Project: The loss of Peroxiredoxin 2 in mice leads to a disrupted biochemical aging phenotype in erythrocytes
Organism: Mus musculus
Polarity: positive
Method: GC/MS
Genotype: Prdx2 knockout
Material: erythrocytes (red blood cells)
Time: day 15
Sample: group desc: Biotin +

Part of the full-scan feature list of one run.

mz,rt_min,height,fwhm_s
209.1,10.22,9.8e4,2
77.0,10.22,1.1e5,4
193.1,10.22,6.3e4,1
75.6,10.25,6.7e4,3
149.0,10.25,5.7e4,2
208.2,10.26,1.4e5,2
74.1,10.28,7.5e4,1
133.1,10.29,7.5e4,2
221.1,10.29,7.3e4,1
72.4,10.31,6.3e4,3
191.2,10.32,8.1e4,2
116.8,10.32,1.2e5,3
285.3,10.32,9.6e4,1
148.0,10.32,8.8e4,3
74.1,10.32,7.7e4,2
145.5,10.32,5.9e4,2
117.2,10.33,1.1e5,1
128.9,10.33,7.9e4,1
132.0,10.33,6.3e4,2
68.9,10.33,5.7e4,1
206.1,10.34,6.0e4,2
146.0,10.37,5.9e4,1
156.2,10.40,6.6e4,2
327.1,10.41,1.5e5,1
405.2,10.41,1.4e5,1
72.6,10.41,9.8e4,2
148.1,10.41,6.7e4,6
69.0,10.43,6.1e4,2
149.0,10.44,1.3e5,1
146.5,10.44,1.1e5,1
77.0,10.46,1.0e5,6
72.2,10.46,8.5e4,2
96.1,10.46,6.1e4,2
66.1,10.46,7.9e4,2
209.1,10.48,1.1e5,3
74.7,10.48,9.1e4,2
205.3,10.49,6.3e4,2
518.1,10.50,1.2e5,1
430.1,10.50,5.9e4,2
518.3,10.50,1.9e5,2
188.3,10.50,1.9e5,1
428.2,10.50,1.6e5,2
100.1,10.50,1.1e5,1
189.3,10.50,1.0e5,2
503.3,10.50,6.6e4,1
428.5,10.51,1.5e5,1
187.8,10.51,1.5e5,1
217.2,10.51,9.8e4,1
174.2,10.51,9.8e4,1
429.4,10.51,8.4e4,1
146.0,10.51,8.1e4,2
186.9,10.51,7.3e4,1
171.2,10.51,6.0e4,2
132.7,10.51,6.5e4,3
191.0,10.52,7.4e4,3
208.2,10.52,1.4e5,2
133.2,10.52,5.8e4,1
76.2,10.53,7.1e4,2
96.2,10.56,7.6e4,1
149.1,10.57,8.4e4,2
132.8,10.57,5.7e4,2
206.3,10.58,9.8e4,3
58.2,10.58,5.9e4,1
90.3,10.60,2.4e5,2
77.0,10.60,1.6e5,1
132.3,10.60,1.6e5,1
56.2,10.60,1.5e5,1
78.0,10.60,1.5e5,1
79.1,10.60,1.2e5,1
106.1,10.60,1.0e5,1
103.0,10.60,8.7e4,2
117.2,10.60,8.0e4,1
89.1,10.60,7.9e4,2
54.3,10.60,6.8e4,1
120.1,10.60,6.5e4,1
245.8,10.60,2.4e5,2
104.1,10.60,2.0e5,1
55.2,10.60,2.0e5,1
65.1,10.60,1.4e5,2
69.1,10.60,1.4e5,1
134.1,10.60,1.3e5,1
71.0,10.60,1.3e5,2
119.1,10.60,1.0e5,1
76.2,10.60,7.7e4,1
70.1,10.60,7.6e4,1
96.2,10.61,5.8e4,2
133.0,10.64,7.3e4,1
191.0,10.65,1.0e5,3
72.5,10.65,5.8e4,1
93.0,10.66,6.0e4,1
76.6,10.66,5.6e4,2
154.1,10.71,1.4e5,2
254.3,10.71,5.8e4,1
206.5,10.72,1.4e5,2
77.1,10.72,1.3e5,4
171.6,10.72,1.0e5,1
315.2,10.72,6.1e4,2
200.3,10.73,2.4e5,1
228.2,10.73,2.1e5,1
173.3,10.73,2.1e5,1
319.3,10.73,2.0e5,1
146.3,10.73,2.0e5,1
86.1,10.73,1.9e5,1
214.2,10.73,1.6e5,1
155.0,10.73,1.6e5,2
72.0,10.73,1.4e5,2
172.2,10.73,1.4e5,1
176.2,10.73,1.4e5,1
218.1,10.73,1.3e5,2
88.1,10.73,1.2e5,1
191.1,10.73,1.2e5,3
202.2,10.73,1.1e5,1
140.2,10.73,1.1e5,1
69.0,10.73,1.1e5,1
131.9,10.73,1.0e5,1
112.2,10.73,1.0e5,1
133.1,10.73,9.6e4,3
219.2,10.73,8.8e4,1
209.1,10.73,8.6e4,7
216.2,10.73,8.6e4,1
153.0,10.73,8.3e4,1
126.0,10.73,7.8e4,1
114.1,10.73,7.7e4,1
83.2,10.73,7.7e4,1
127.0,10.73,7.4e4,1
84.2,10.73,7.1e4,1
213.3,10.73,7.1e4,1
93.0,10.73,6.7e4,1
70.3,10.73,6.5e4,2
85.2,10.73,6.4e4,1
299.1,10.73,6.2e4,2
116.1,10.73,6.0e4,2
71.1,10.73,5.8e4,1
186.2,10.73,5.8e4,1
56.1,10.73,5.6e4,2
59.1,10.73,1.7e5,1
115.1,10.73,1.5e5,1
131.1,10.73,1.4e5,1
148.2,10.73,1.3e5,1
142.2,10.73,1.0e5,1
188.9,10.73,9.2e4,1
57.2,10.73,8.0e4,1
227.3,10.73,7.6e4,2
329.1,10.73,6.7e4,1
103.2,10.73,6.3e4,1
55.3,10.73,5.7e4,1
160.1,10.73,5.7e4,1
87.0,10.73,6.8e4,2
149.2,10.73,6.0e4,5
341.0,10.76,8.8e4,1
146.4,10.76,8.6e4,2
221.2,10.76,8.1e4,1
193.1,10.76,5.8e4,2
281.1,10.77,1.2e5,3
96.1,10.77,8.6e4,3
133.2,10.78,9.5e4,3
131.2,10.78,8.2e4,2
128.9,10.79,5.7e4,1
95.0,10.79,5.8e4,2
205.3,10.80,6.6e4,2
72.6,10.83,1.2e5,2
96.1,10.84,7.3e4,3
193.3,10.84,5.8e4,1
191.0,10.85,6.7e4,2
221.3,10.87,5.7e4,2
299.3,10.88,7.1e4,1
117.2,10.88,6.7e4,2
149.1,10.88,6.7e4,2
78.1,10.90,7.5e4,1
209.1,10.91,1.0e5,2
299.2,10.94,9.6e4,2
149.2,10.96,1.2e5,2
191.1,10.99,7.6e4,3
204.4,10.99,5.9e4,2
206.5,11.00,1.4e5,2
281.2,11.00,9.9e4,3
209.1,11.00,1.1e5,2
96.1,11.05,7.4e4,3
146.5,11.05,5.6e4,3
72.5,11.08,8.9e4,3
221.2,11.08,8.5e4,2
69.0,11.08,5.7e4,3
190.9,11.10,5.7e4,4
299.1,11.11,6.2e4,1
217.2,11.12,7.7e4,2
218.3,11.12,6.3e4,1
280.9,11.16,7.6e4,3
209.1,11.16,1.2e5,9
299.2,11.17,6.1e4,2
148.1,11.17,6.2e4,3
69.1,11.17,5.8e4,3
281.2,11.18,1.1e5,4
96.1,11.19,9.3e4,1
74.3,11.20,9.4e4,2
299.0,11.21,9.0e4,1
149.1,11.21,6.9e4,2
206.0,11.22,5.8e4,2
117.0,11.23,6.0e4,3
131.0,11.25,6.0e4,3
148.1,11.27,6.7e4,1
